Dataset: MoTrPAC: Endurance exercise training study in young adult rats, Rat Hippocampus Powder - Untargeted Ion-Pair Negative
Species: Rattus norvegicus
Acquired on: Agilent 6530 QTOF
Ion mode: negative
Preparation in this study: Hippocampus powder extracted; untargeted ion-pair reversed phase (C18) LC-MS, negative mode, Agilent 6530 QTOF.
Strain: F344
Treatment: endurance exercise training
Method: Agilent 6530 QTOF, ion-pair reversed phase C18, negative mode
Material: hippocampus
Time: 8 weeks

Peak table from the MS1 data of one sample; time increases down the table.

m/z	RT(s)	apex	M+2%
533.019	802	9.4e2	-
649.028	803	2.0e3	-
817.044	803	2.0e3	-
637.024	803	2.0e3	-
639.035	803	1.9e3	-
625.031	803	1.8e3	-
891.053	803	1.5e3	-
537.023	803	1.2e3	-
939.058	803	1.2e3	-
764.050	803	1.0e3	-
582.022	803	9.7e2	-
733.042	804	2.8e3	-
753.041	804	2.4e3	-
791.043	804	2.2e3	-
653.034	804	1.9e3	-
869.050	804	1.8e3	-
643.037	804	1.8e3	-
710.039	804	1.4e3	-
732.037	804	1.3e3	-
997.061	804	1.1e3	-
754.055	804	1.1e3	-
640.029	804	1.1e3	-
514.004	804	1.0e3	-
651.029	805	2.2e3	-
703.047	805	2.0e3	-
709.033	805	1.8e3	-
627.036	805	1.8e3	-
740.049	805	1.6e3	-
927.060	805	1.6e3	-
511.019	805	1.4e3	-
810.038	805	1.2e3	-
808.050	805	1.1e3	-
705.041	806	2.4e3	-
673.035	806	2.1e3	98
911.050	806	2.0e3	-
887.046	806	1.9e3	-
666.043	806	1.5e3	-
607.036	806	1.4e3	-
923.056	806	1.4e3	-
714.048	806	1.2e3	-
642.042	806	1.2e3	-
937.068	806	1.0e3	-
884.066	806	9.6e2	-
916.058	806	9.5e2	-
848.061	806	9.4e2	-
741.043	807	2.6e3	92
801.049	807	2.3e3	-
819.052	807	2.2e3	-
458.241	807	1.9e3	-
913.064	807	1.7e3	-
449.152	807	1.5e3	-
931.065	807	1.5e3	-
945.072	807	1.1e3	-
963.075	807	9.9e2	-
693.041	808	2.6e3	-
749.043	808	2.4e3	-
327.197	808	2.1e3	-
875.048	808	2.0e3	-
601.024	808	1.9e3	-
629.028	808	1.8e3	-
724.047	808	1.7e3	-
897.056	808	1.7e3	-
686.043	808	1.4e3	-
860.053	808	1.1e3	-
949.063	808	1.0e3	-
658.042	808	9.4e2	-
555.353	809	4.2e3	-
691.037	809	2.3e3	-
731.039	809	2.3e3	-
811.043	809	2.2e3	-
751.044	809	2.2e3	-
773.056	809	2.1e3	-
593.026	809	2.1e3	-
879.061	809	2.0e3	86
555.010	809	1.9e3	-
877.057	809	1.7e3	-
716.043	809	1.6e3	-
915.070	809	1.5e3	-
698.038	809	1.4e3	-
656.045	809	1.4e3	-
758.032	809	1.1e3	-
648.044	809	1.1e3	-
611.060	809	1.0e3	-
585.326	809	9.8e2	-
1062.022	810	2.6e3	-
711.033	810	2.4e3	-
669.028	810	2.3e3	-
675.033	810	2.2e3	-
721.040	810	2.2e3	-
855.052	810	2.1e3	-
833.050	810	2.1e3	-
663.030	810	2.1e3	-
723.044	810	2.0e3	-
813.052	810	2.0e3	-
867.058	810	1.9e3	-
921.063	810	1.7e3	-
710.049	810	1.4e3	-
909.056	810	1.4e3	-
957.055	810	1.3e3	-
943.064	810	1.1e3	-
561.018	810	1.0e3	-
553.022	810	9.8e2	-
575.022	810	9.3e2	-
729.041	811	2.8e3	-
775.043	811	2.7e3	-
665.034	811	2.7e3	-
817.052	811	2.3e3	-
837.049	811	2.3e3	-
719.034	811	2.3e3	-
839.051	811	2.2e3	-
753.050	811	2.0e3	-
143.992	811	1.7e3	-
893.061	811	1.6e3	97
685.036	811	1.6e3	-
563.016	811	1.3e3	-
551.024	811	1.2e3	-
933.052	811	1.1e3	-
715.041	812	2.9e3	-
805.043	812	2.5e3	-
791.039	812	2.5e3	-
771.043	812	2.4e3	-
835.046	812	2.2e3	-
667.029	812	1.9e3	-
862.063	812	1.8e3	-
873.048	812	1.8e3	-
889.057	812	1.7e3	-
905.057	812	1.7e3	-
659.031	812	1.7e3	-
766.047	812	1.6e3	-
911.040	812	1.5e3	-
844.060	812	1.5e3	-
810.046	812	1.4e3	-
573.022	812	1.2e3	-
583.028	812	1.2e3	-
961.067	812	1.0e3	-
825.048	813	2.6e3	-
709.039	813	2.5e3	-
671.036	813	2.5e3	-
785.053	813	2.4e3	-
783.052	813	2.1e3	-
861.055	813	2.0e3	-
814.057	813	1.7e3	-
901.059	813	1.7e3	-
660.050	813	1.7e3	-
891.058	813	1.7e3	-
887.061	813	1.6e3	-
871.052	813	1.6e3	-
734.046	813	1.5e3	-
820.052	813	1.5e3	-
794.053	813	1.5e3	-
603.019	813	1.4e3	-
115.921	813	1.3e3	-
652.032	813	1.3e3	-
929.058	813	1.3e3	-
696.040	813	1.3e3	-
903.071	813	1.2e3	-
474.987	813	9.8e2	-
759.045	814	2.7e3	-
851.053	814	2.3e3	-
869.060	814	2.3e3	-
689.034	814	2.3e3	-
821.051	814	2.2e3	-
731.026	814	2.2e3	-
777.049	814	2.2e3	-
707.041	814	2.1e3	-
645.036	814	1.8e3	-
840.053	814	1.8e3	-
899.054	814	1.7e3	-
907.057	814	1.6e3	-
770.049	814	1.6e3	-
712.046	814	1.6e3	-
469.029	814	1.5e3	-
595.026	814	1.5e3	-
571.015	814	1.4e3	-
879.050	814	1.4e3	-
734.034	814	1.4e3	-
662.039	814	1.3e3	-
750.050	814	1.3e3	-
605.018	814	1.2e3	-
876.052	814	1.2e3	-
951.065	814	1.1e3	-
841.045	815	2.6e3	-
757.042	815	2.6e3	-
789.047	815	2.5e3	-
739.041	815	2.5e3	-
510.130	815	2.4e3	-
823.047	815	2.4e3	-
715.031	815	2.3e3	-
815.050	815	2.3e3	-
617.089	815	2.2e3	-
532.112	815	2.1e3	-
717.036	815	2.1e3	-
619.029	815	2.0e3	-
643.030	815	1.8e3	-
780.057	815	1.5e3	-
631.032	815	1.4e3	-
674.039	815	1.4e3	-
684.030	815	1.4e3	-
706.053	815	1.4e3	-
774.040	815	1.3e3	-
892.048	815	1.2e3	-
642.036	815	1.0e3	-
847.048	816	2.4e3	91
737.027	816	2.4e3	-
745.041	816	2.3e3	-
831.050	816	2.2e3	-
702.063	816	1.8e3	-
818.065	816	1.7e3	-
804.053	816	1.7e3	-
782.048	816	1.6e3	-
686.052	816	1.6e3	-
635.024	816	1.5e3	-
874.066	816	1.4e3	-
925.065	816	1.3e3	-
565.016	816	1.1e3	-
941.073	816	1.1e3	-
955.059	816	1.1e3	-
737.043	817	2.9e3	-
829.055	817	2.7e3	-
787.046	817	2.7e3	-
763.041	817	2.5e3	-
767.046	817	2.4e3	-
799.049	817	2.2e3	-
833.062	817	2.1e3	-
772.054	817	1.9e3	-
859.055	817	1.9e3	-
673.025	817	1.7e3	-
903.061	817	1.4e3	-
882.073	817	1.4e3	-
722.057	817	1.3e3	-
674.051	817	1.3e3	-
969.061	817	9.6e2	-
747.039	818	3.0e3	-
725.040	818	2.6e3	-
773.045	818	2.4e3	-
771.047	818	2.4e3	-
807.049	818	2.4e3	110
785.044	818	2.4e3	-
231.944	818	2.4e3	-
679.036	818	2.2e3	-
695.039	818	2.2e3	-
784.060	818	1.9e3	-
852.063	818	1.7e3	-
601.019	818	1.7e3	-
895.050	818	1.6e3	-
708.041	818	1.6e3	-
754.047	818	1.5e3	-
670.048	818	1.2e3	-
630.034	818	1.2e3	-
621.024	818	1.2e3	-
607.037	818	1.1e3	-
921.071	818	1.0e3	-
954.045	818	9.9e2	-
445.200	819	3.4e3	-
769.045	819	2.8e3	-
795.044	819	2.6e3	109
743.039	819	2.4e3	-
793.047	819	2.4e3	-
831.055	819	2.3e3	-
755.043	819	2.3e3	-
677.036	819	2.2e3	-
863.060	819	2.1e3	-
699.035	819	1.9e3	-
816.053	819	1.8e3	-
851.061	819	1.7e3	-
661.020	819	1.6e3	-
728.041	819	1.6e3	-
885.070	819	1.5e3	-
736.052	819	1.5e3	-
931.069	819	1.4e3	86
692.043	819	1.3e3	-
688.061	819	1.2e3	-
884.053	819	1.2e3	-
777.042	820	2.9e3	-
781.046	820	2.3e3	-
835.057	820	2.1e3	-
857.053	820	1.9e3	-
776.052	820	1.8e3	-
740.049	820	1.8e3	-
806.047	820	1.7e3	-
762.049	820	1.6e3	-
919.052	820	1.5e3	-
639.025	820	1.3e3	-
634.025	820	9.4e2	-
723.033	821	2.9e3	-
765.042	821	2.5e3	-
359.184	821	2.4e3	-
697.036	821	2.3e3	-
803.055	821	2.3e3	-
751.037	821	2.2e3	-
847.055	821	1.8e3	-
681.026	821	1.8e3	-
645.025	821	1.7e3	-
685.030	821	1.7e3	-
738.046	821	1.7e3	-
653.022	821	1.6e3	-
871.060	821	1.6e3	-
746.044	821	1.6e3	-
878.063	821	1.5e3	-
828.049	821	1.5e3	-
842.049	821	1.4e3	-
712.037	821	1.4e3	-
870.058	821	1.3e3	-
676.038	821	1.3e3	-
912.073	821	1.2e3	-
698.050	821	1.1e3	-
779.041	822	2.8e3	-
316.921	822	2.6e3	-
713.033	822	2.5e3	-
843.056	822	2.5e3	-
687.031	822	2.4e3	-
803.044	822	2.4e3	-
683.033	822	2.2e3	-
665.025	822	2.1e3	-
806.059	822	2.1e3	-
813.053	822	1.9e3	-
742.049	822	1.8e3	-
812.054	822	1.7e3	-
591.017	822	1.7e3	-
873.060	822	1.7e3	-
838.048	822	1.7e3	-
381.165	822	1.6e3	-
702.044	822	1.4e3	-
876.069	822	1.3e3	-
444.162	822	1.3e3	-
617.026	822	1.2e3	-
706.043	822	1.2e3	-
916.057	822	1.2e3	-
644.032	822	1.1e3	-
928.065	822	1.0e3	-
868.064	823	2.8e3	-
701.031	823	2.4e3	-
713.024	823	2.2e3	-
834.058	823	1.8e3	-
817.044	823	1.8e3	-
788.057	823	1.7e3	-
824.060	823	1.7e3	-
657.024	823	1.6e3	-
910.072	823	1.3e3	-
1039.025	823	9.8e2	-
656.831	824	3.6e3	-
815.041	824	2.3e3	-
825.053	824	2.2e3	-
717.029	824	2.1e3	-
867.068	824	1.9e3	-
881.064	824	1.7e3	-
800.053	824	1.7e3	-
720.040	824	1.6e3	-
774.053	824	1.6e3	-
832.063	824	1.3e3	-
551.032	824	1.3e3	-
694.044	824	1.2e3	-
950.056	824	1.1e3	-
629.017	824	9.8e2	-
759.037	825	2.3e3	104
757.526	825	2.3e3	-
801.038	825	2.2e3	-
659.040	825	1.7e3	-
854.055	825	1.6e3	-
710.038	825	1.6e3	-
892.064	825	1.4e3	-
780.040	825	1.4e3	-
732.046	825	1.3e3	-
884.069	825	1.3e3	-
902.060	825	1.3e3	-
911.052	825	1.2e3	-
900.067	825	1.2e3	-
936.051	825	1.1e3	-
791.050	826	2.4e3	-
737.039	826	2.3e3	-
811.055	826	2.2e3	-
782.480	826	1.8e3	-
879.059	826	1.6e3	-
919.061	826	1.5e3	-
730.044	826	1.5e3	-
526.259	826	1.5e3	-
907.062	826	1.4e3	-
704.045	826	1.3e3	-
764.049	826	1.2e3	-
917.054	826	1.1e3	-
486.876	827	3.2e3	-
835.568	827	2.0e3	-
796.496	827	1.9e3	-
834.047	827	1.6e3	-
649.019	827	1.6e3	-
722.046	827	1.6e3	-
874.063	827	1.5e3	-
820.060	827	1.5e3	-
780.052	827	1.3e3	-
703.363	827	1.3e3	-
728.030	827	1.2e3	-
913.055	827	1.1e3	-
926.069	827	1.0e3	-
445.302	827	9.9e2	-
525.343	828	4.5e3	-
995.657	828	3.0e3	-
721.032	828	1.9e3	-
778.058	828	1.7e3	-
567.392	828	1.6e3	-
804.529	828	1.5e3	-
